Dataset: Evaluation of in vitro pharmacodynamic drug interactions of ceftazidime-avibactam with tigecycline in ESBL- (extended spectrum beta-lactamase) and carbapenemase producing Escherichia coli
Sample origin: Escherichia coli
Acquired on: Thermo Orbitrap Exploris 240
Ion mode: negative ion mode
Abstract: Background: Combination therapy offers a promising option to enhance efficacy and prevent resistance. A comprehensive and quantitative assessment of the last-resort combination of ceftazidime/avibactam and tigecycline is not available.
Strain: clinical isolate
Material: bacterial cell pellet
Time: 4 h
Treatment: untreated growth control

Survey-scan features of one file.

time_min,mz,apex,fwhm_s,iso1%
1.43,660.9565,1.4e5,19,-
1.43,165.0412,1.2e5,14,-
1.43,125.9001,1.1e5,6,-
1.43,337.1846,1.0e5,8,-
1.43,323.1689,8.9e4,10,-
1.43,695.9918,8.8e4,8,-
1.43,177.0420,8.7e4,4,-
1.43,179.0576,8.2e4,9,-
1.43,231.1001,7.8e4,10,-
1.43,269.1160,7.5e4,11,-
1.43,185.0582,7.4e4,5,-
1.44,114.9364,1.7e6,2,-
1.44,116.9346,5.9e5,3,-
1.44,694.4876,3.8e5,16,47
1.44,98.0249,3.0e5,6,-
1.44,130.9314,2.3e5,4,-
1.44,194.9739,1.9e5,5,-
1.44,68.0255,1.5e5,4,-
1.44,94.0048,1.3e5,4,-
1.44,132.0205,1.3e5,6,-
1.44,176.0580,1.2e5,7,-
1.44,297.1710,1.1e5,5,-
1.44,119.0252,1.1e5,9,-
1.44,722.0114,1.0e5,9,-
1.44,242.2208,9.5e4,11,-
1.44,197.1550,8.5e4,8,-
1.44,158.0362,7.2e4,11,-
1.45,66.0098,1.4e6,5,-
1.45,90.0099,1.3e6,2,-
1.45,65.9986,8.4e5,5,-
1.45,69.0095,7.5e5,5,-
1.45,116.0256,6.1e5,5,-
1.45,108.0205,5.2e5,5,-
1.45,117.0207,5.1e5,3,-
1.45,120.0205,2.5e5,5,-
1.45,147.0314,2.2e5,5,-
1.45,201.1134,2.0e5,4,-
1.45,96.0092,1.4e5,15,-
1.45,87.0088,1.4e5,22,-
1.45,156.0015,1.4e5,22,-
1.45,672.4551,1.2e5,13,60
1.45,132.0398,1.2e5,13,-
1.45,123.0314,1.2e5,8,-
1.45,702.9993,1.2e5,17,-
1.45,298.0249,8.9e4,11,-
1.45,189.0420,7.7e4,4,-
1.46,687.4783,1.1e6,20,79
1.46,700.9881,7.2e5,20,127
1.46,329.1529,6.6e5,4,-
1.46,220.1466,5.3e5,4,-
1.46,673.4627,4.9e5,19,-
1.46,271.2281,2.8e5,9,-
1.46,375.1796,2.6e5,4,-
1.46,707.9956,2.4e5,19,58
1.46,331.1500,2.2e5,4,-
1.46,291.2002,2.2e5,11,-
1.46,205.1599,1.9e5,27,-
1.46,356.1723,1.9e5,3,-
1.46,353.2005,1.9e5,11,-
1.46,431.2112,1.7e5,4,-
1.46,499.2370,1.6e5,4,-
1.46,389.1643,1.1e5,4,-
1.46,85.9997,1.0e5,19,-
1.46,391.1536,9.3e4,4,-
1.46,131.0715,9.3e4,9,-
1.46,233.1549,9.2e4,14,-
1.46,245.1396,8.8e4,5,-
1.47,309.1706,1.2e6,6,21
1.47,587.3592,6.8e5,3,37
1.47,686.4711,6.0e5,20,78
1.47,467.1416,3.1e5,5,-
1.47,191.1080,1.5e5,3,-
1.47,112.0235,1.0e5,18,-
1.47,79.6146,9.8e4,9,-
1.47,681.9789,8.9e4,18,-
1.47,257.2125,8.1e4,6,-
1.48,243.1001,1.9e5,20,-
1.48,699.9801,1.5e5,17,-
1.48,142.0412,1.2e5,15,-
1.48,88.0041,7.7e4,16,-
1.49,129.0923,2.1e6,3,6
1.49,61.0182,2.1e6,4,-
1.49,254.1161,1.5e5,11,-
1.49,282.2522,8.5e4,6,-
1.49,123.0201,8.1e4,8,-
1.49,63.9927,7.8e4,19,-
1.50,311.1866,7.0e5,5,16
1.50,117.0207,2.1e5,3,-
1.50,199.1342,1.8e5,6,-
1.50,277.1845,1.4e5,10,-
1.50,341.2701,8.5e4,4,-
1.50,281.1760,7.8e4,4,-
1.51,249.1134,1.3e6,5,16
1.51,131.0365,1.0e6,3,-
1.51,130.0412,8.3e5,4,-
1.51,243.1967,3.5e5,4,-
1.51,713.4945,2.6e5,16,-
1.51,313.2387,8.9e4,4,-
1.52,83.0583,3.3e5,3,-
1.52,239.1291,2.4e5,9,-
1.52,298.1298,1.1e5,22,-
1.52,270.2077,1.1e5,4,-
1.52,225.1498,7.6e4,6,-
1.53,213.0896,1.2e6,8,-
1.53,252.1005,5.7e5,6,-
1.53,237.0895,4.7e5,2,-
1.53,212.0944,4.5e5,2,-
1.53,227.1053,4.0e5,5,-
1.53,239.1053,3.5e5,6,-
1.53,266.1162,2.8e5,2,-
1.53,250.0848,2.5e5,5,-
1.53,278.1161,2.5e5,6,-
1.53,264.1005,2.4e5,6,-
1.53,214.0737,2.2e5,9,-
1.53,228.0894,2.1e5,6,-
1.53,279.1114,2.0e5,5,-
1.53,253.1209,1.6e5,6,-
1.53,218.1050,1.6e5,5,-
1.53,305.1271,1.4e5,7,-
1.53,215.1052,1.4e5,8,-
1.53,230.1048,1.2e5,8,-
1.53,174.0674,1.2e5,21,-
1.53,281.1269,1.2e5,5,-
1.53,185.0472,9.7e4,6,-
1.53,294.1111,9.6e4,4,-
1.53,227.0689,9.3e4,14,-
1.53,226.1100,9.1e4,12,-
1.53,344.1383,9.0e4,5,-
1.53,203.0576,8.4e4,9,-
1.53,253.0845,8.1e4,6,-
1.53,215.0689,7.5e4,10,-
1.54,81.5011,4.2e5,3,-
1.54,211.0739,4.2e5,6,-
1.54,196.0632,3.1e5,6,-
1.54,699.4787,2.2e5,17,-
1.54,229.0844,1.6e5,20,-
1.54,291.1113,1.6e5,4,-
1.54,249.0896,1.3e5,8,-
1.54,257.1159,1.2e5,7,-
1.54,228.1005,9.8e4,6,-
1.55,236.0966,6.2e5,4,-
1.55,185.1185,4.1e5,7,-
1.55,79.9438,3.5e5,2,-
1.55,665.4396,3.1e5,3,-
1.55,84.6158,3.1e5,2,-
1.55,83.1699,2.6e5,2,-
1.55,693.9803,2.5e5,19,-
1.55,801.5649,2.2e5,4,-
1.55,277.1447,2.2e5,6,-
1.55,117.9288,2.1e5,21,-
1.55,81.6126,2.1e5,2,-
1.55,295.1552,1.7e5,6,-
1.55,229.1810,1.6e5,7,-
1.55,85.9491,1.6e5,3,-
1.55,249.1532,1.3e5,4,-
1.55,141.0923,1.2e5,4,-
1.55,355.1952,1.1e5,3,-
1.56,707.4867,1.5e6,4,38
1.56,705.4707,1.3e6,4,53
1.56,255.1240,1.0e6,5,11
1.56,691.4550,8.5e5,4,43
1.56,731.4867,8.2e5,4,45
1.56,845.6573,7.6e5,3,72
1.56,717.4711,4.4e5,5,33
1.56,679.4548,4.3e5,4,-
1.56,279.1602,2.1e5,3,-
1.56,341.1795,1.9e5,4,-
1.56,276.1004,1.5e5,6,-
1.56,727.5098,1.3e5,18,86
1.57,209.1549,1.8e6,4,15
1.57,109.0408,1.8e6,3,-
1.57,157.0522,1.7e6,3,-
1.57,120.0569,1.7e6,3,-
1.57,130.0412,1.6e6,3,-
1.57,172.0631,1.5e6,3,-
1.57,118.0412,1.5e6,3,-
1.57,124.0518,1.4e6,3,-
1.57,147.0678,1.4e6,3,-
1.57,186.0787,1.4e6,3,10
1.57,132.0569,1.4e6,3,-
1.57,66.0098,1.3e6,3,-
1.57,121.0521,1.3e6,3,-
1.57,159.0679,1.1e6,3,-
1.57,200.9996,9.9e5,3,-
1.57,82.0412,9.0e5,3,-
1.57,134.0361,9.0e5,4,-
1.57,225.0896,8.0e5,6,-
1.57,112.9856,6.9e5,2,-
1.57,97.0408,6.7e5,3,-
1.57,136.0518,6.5e5,3,-
1.57,148.0518,6.1e5,3,-
1.57,144.0569,6.0e5,3,-
1.57,105.0460,5.5e5,3,-
1.57,158.0475,5.5e5,3,-
1.57,96.0568,5.0e5,4,-
1.57,161.0835,4.9e5,3,-
1.57,150.0675,4.8e5,3,-
1.57,123.0565,4.8e5,3,-
1.57,106.0559,4.3e5,2,-
1.57,174.0787,4.2e5,6,-
